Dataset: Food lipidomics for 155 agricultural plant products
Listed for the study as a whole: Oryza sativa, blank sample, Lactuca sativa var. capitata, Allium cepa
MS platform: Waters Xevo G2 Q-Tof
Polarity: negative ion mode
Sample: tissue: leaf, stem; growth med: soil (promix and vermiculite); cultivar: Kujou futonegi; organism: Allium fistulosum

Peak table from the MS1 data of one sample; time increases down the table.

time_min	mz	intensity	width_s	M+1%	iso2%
2.69	995.5687	3.8e2	2	-	-
2.69	263.8872	3.7e2	3	-	-
2.69	731.4462	3.6e2	2	-	-
2.69	160.8388	3.1e2	3	-	-
2.69	949.5562	2.1e2	1	-	-
2.69	142.8847	5.3e2	3	-	-
2.69	695.4756	4.5e2	2	-	-
2.69	279.2320	3.5e2	2	-	-
2.69	123.0568	2.2e2	3	-	-
2.70	137.0101	2.9e2	3	-	-
2.71	101.9339	4.2e2	1	-	-
2.71	967.5661	4.0e2	4	58	-
2.71	646.4231	4.4e2	2	-	-
2.71	1013.5673	2.9e2	3	-	-
2.71	672.4648	2.0e2	6	-	-
2.71	137.0326	4.1e2	2	-	-
2.71	263.8910	2.8e2	2	-	-
2.72	645.4185	4.8e2	5	-	-
2.72	997.5859	6.5e2	1	-	-
2.72	673.4775	4.3e2	2	-	-
2.72	636.3933	2.9e2	2	-	-
2.72	299.8628	2.7e2	3	-	-
2.73	949.5757	3.9e2	2	-	-
2.73	318.7171	3.4e2	2	-	-
2.73	297.8683	2.1e2	1	-	-
2.73	197.8092	7.3e2	1	-	-
2.73	144.8823	3.0e2	3	-	-
2.73	223.8362	2.9e2	2	-	-
2.74	255.8269	4.8e2	2	-	-
2.74	144.9238	2.5e2	1	-	-
2.74	695.4687	3.9e2	2	-	-
2.74	691.4499	2.6e2	1	-	-
2.74	401.9265	4.4e2	2	-	-
2.75	997.5714	5.0e2	1	-	-
2.75	485.0643	2.7e2	2	-	-
2.75	160.8435	2.1e2	2	-	-
2.75	848.5288	5.2e2	4	-	-
2.76	257.8178	5.0e2	3	-	-
2.76	465.3074	4.3e2	3	-	-
2.76	757.4686	3.4e2	3	-	-
2.77	109.0444	3.9e2	5	-	-
2.77	124.0517	2.7e2	2	-	-
2.77	485.0777	2.1e2	2	-	-
2.77	831.5137	2.7e2	3	-	-
2.77	686.4421	2.2e2	2	-	-
2.77	763.4854	2.7e2	1	-	-
2.79	762.4990	8.3e2	3	-	-
2.79	221.8420	6.3e2	4	-	-
2.79	255.8205	5.1e2	4	-	-
2.80	671.4719	8.2e2	4	-	-
2.80	101.9278	3.6e2	3	-	-
2.80	225.7975	3.1e2	2	-	-
2.80	798.4980	2.6e2	3	-	-
2.81	762.4811	6.3e2	1	-	-
2.81	261.8912	5.0e2	3	-	-
2.81	257.8231	4.9e2	6	-	-
2.81	195.8112	6.2e2	6	-	-
2.81	320.7158	3.2e2	3	-	-
2.81	693.4472	2.8e2	3	-	-
2.81	144.9270	2.2e2	2	-	-
2.82	162.8430	3.2e2	1	-	-
2.82	174.9547	2.1e2	4	-	-
2.83	134.8919	5.0e2	2	-	-
2.83	261.9976	3.1e2	2	-	-
2.83	695.4749	4.8e2	3	-	-
2.83	320.7221	3.3e2	2	-	-
2.84	137.0093	1.9e2	3	-	-
2.84	786.4959	2.6e2	3	-	-
2.85	664.4684	2.5e2	2	-	-
2.85	833.5049	2.0e2	2	-	-
2.85	691.4301	1.9e2	2	-	-
2.85	320.7119	2.3e2	3	-	-
2.86	672.4700	4.4e2	1	-	-
2.86	664.4592	3.2e2	3	-	-
2.87	774.4941	4.6e2	3	-	-
2.87	760.4737	4.1e2	2	-	-
2.87	997.5765	4.9e2	3	-	-
2.87	669.4605	5.7e2	2	-	-
2.87	376.1270	2.3e2	2	-	-
2.87	835.5263	2.2e2	2	-	-
2.88	787.4900	3.0e2	2	-	-
2.88	697.4610	2.6e2	2	-	-
2.88	356.1619	6.2e2	3	-	-
2.89	669.4491	8.0e2	5	-	-
2.89	256.2360	6.9e2	3	-	-
2.89	255.8251	5.7e2	4	-	-
2.89	856.5492	5.7e2	3	-	-
2.90	357.1632	3.6e2	2	-	-
2.90	831.5012	2.0e2	3	-	-
2.90	322.7158	3.6e2	3	-	-
2.90	857.5372	3.3e2	2	-	-
2.90	144.8795	2.9e2	3	-	-
2.91	257.8176	5.1e2	5	-	-
2.91	887.4826	3.5e2	3	-	-
2.92	134.8959	3.0e2	2	-	-
2.92	837.5413	4.6e2	2	-	-
2.92	220.8485	2.1e2	2	-	-
2.93	261.8962	4.6e2	1	-	-
2.93	842.4863	3.1e2	2	-	-
2.93	950.5254	2.5e2	2	-	-
2.93	825.4842	7.3e2	4	60	69
2.93	787.5086	3.8e2	2	-	-
2.93	832.5287	3.5e2	1	-	-
2.93	144.9224	2.7e2	2	-	-
2.94	774.4880	6.5e2	1	45	-
2.94	788.5094	5.0e2	4	-	-
2.94	868.5071	2.6e2	3	-	-
2.94	671.4562	5.8e2	3	-	-
2.94	691.4316	5.1e2	3	-	-
2.94	842.5027	3.2e2	3	-	-
2.94	949.4935	2.6e2	3	-	-
2.94	812.4997	2.6e2	1	-	-
2.94	101.9339	2.2e2	2	-	-
2.95	805.5073	7.2e2	3	-	-
2.95	789.5160	6.4e2	2	-	-
2.95	806.5207	3.5e2	2	-	-
2.95	948.4687	2.4e2	2	-	-
2.95	823.4815	8.1e2	2	26	-
2.95	850.4943	2.4e2	3	-	-
2.95	263.8881	2.2e2	2	-	-
2.96	947.5041	4.0e2	4	-	-
2.96	837.5254	3.2e2	3	-	-
2.96	697.4804	3.1e2	2	-	-
2.96	320.7163	4.8e2	2	-	-
2.96	787.5004	4.4e2	4	-	-
2.96	255.8213	4.3e2	2	-	-
2.97	663.4442	3.2e2	2	-	-
2.97	605.4055	5.4e2	3	30	-
2.97	696.4706	2.5e2	11	-	-
2.97	768.4631	2.4e2	2	-	-
2.97	789.5201	3.5e2	1	75	-
2.97	259.8126	2.9e2	2	-	-
2.97	162.8368	2.0e2	2	-	-
2.98	195.8125	6.7e2	8	-	-
2.98	693.4414	5.0e2	3	-	-
2.98	281.2472	4.9e2	2	-	-
2.99	261.8915	5.1e2	3	-	-
2.99	297.8644	2.1e2	4	-	-
2.99	695.4710	6.3e2	2	-	-
2.99	124.0481	2.1e2	2	-	-
3.00	662.4466	4.0e2	1	-	-
3.00	199.8077	5.0e2	3	-	-
3.00	144.8803	4.6e2	4	-	-
3.00	697.4808	2.0e2	2	-	-
3.01	320.7132	5.0e2	2	-	-
3.01	322.7171	4.3e2	2	-	-
3.01	160.8409	3.9e2	2	-	-
3.02	833.5242	3.4e2	3	-	-
3.02	263.8939	3.2e2	3	-	-
3.03	671.4681	6.0e2	5	-	-
3.03	759.4754	3.1e2	3	-	-
3.03	645.4195	2.6e2	2	-	-
3.03	144.8833	6.3e2	2	-	-
3.04	834.5049	3.5e2	3	-	-
3.04	123.0565	2.8e2	3	-	-
3.04	148.0546	2.2e2	3	-	-
3.04	259.8171	3.2e2	2	-	-
3.05	669.4592	5.7e2	4	-	-
3.05	177.9027	3.4e2	1	-	-
3.05	825.4810	2.3e2	2	-	-
3.06	859.5572	2.5e2	1	-	-
3.07	197.8099	7.7e2	4	-	-
3.07	221.8436	7.3e2	5	-	-
3.07	695.4555	5.6e2	3	-	-
3.07	811.5279	6.0e2	3	-	-
3.07	101.9310	2.9e2	3	-	-
3.07	137.0115	2.0e2	2	-	-
3.08	744.4907	2.0e2	2	-	-
3.08	842.5430	3.2e2	2	-	-
3.08	106.0417	2.2e2	2	-	-
3.08	693.4568	3.7e2	1	-	-
3.09	672.4772	3.2e2	5	-	-
3.09	148.0516	2.2e2	4	-	-
3.09	695.4687	3.7e2	3	-	-
3.09	200.8619	3.0e2	2	-	-
3.09	259.8184	2.1e2	1	-	-
3.09	849.4912	2.1e2	2	-	-
3.10	858.5495	5.6e2	4	-	-
3.10	320.7166	4.0e2	5	-	-
3.10	142.8827	3.8e2	3	-	-
3.10	811.4600	2.1e2	3	-	-
3.10	195.8143	6.6e2	2	-	-
3.11	810.5146	3.1e2	2	-	-
3.11	144.8851	3.0e2	7	-	-
3.11	837.5411	4.0e2	2	-	-
3.11	962.5922	2.1e2	4	-	-
3.12	144.8788	3.1e2	2	-	-
3.12	585.3797	5.3e2	4	-	-
3.12	825.4913	4.4e2	5	-	-
3.12	322.7191	3.2e2	2	-	-
3.14	820.5309	6.4e2	4	-	-
3.14	827.5075	3.1e2	3	-	-
3.14	125.0363	2.9e2	9	-	-
3.15	834.5529	3.2e2	4	-	-
3.15	101.9353	2.8e2	6	-	-
3.15	821.5474	2.1e2	7	-	-
3.16	693.4597	2.9e2	3	-	-
3.16	159.9769	2.8e2	3	-	-
3.16	257.8236	2.5e2	9	-	-
3.18	981.3559	5.2e2	3	-	-
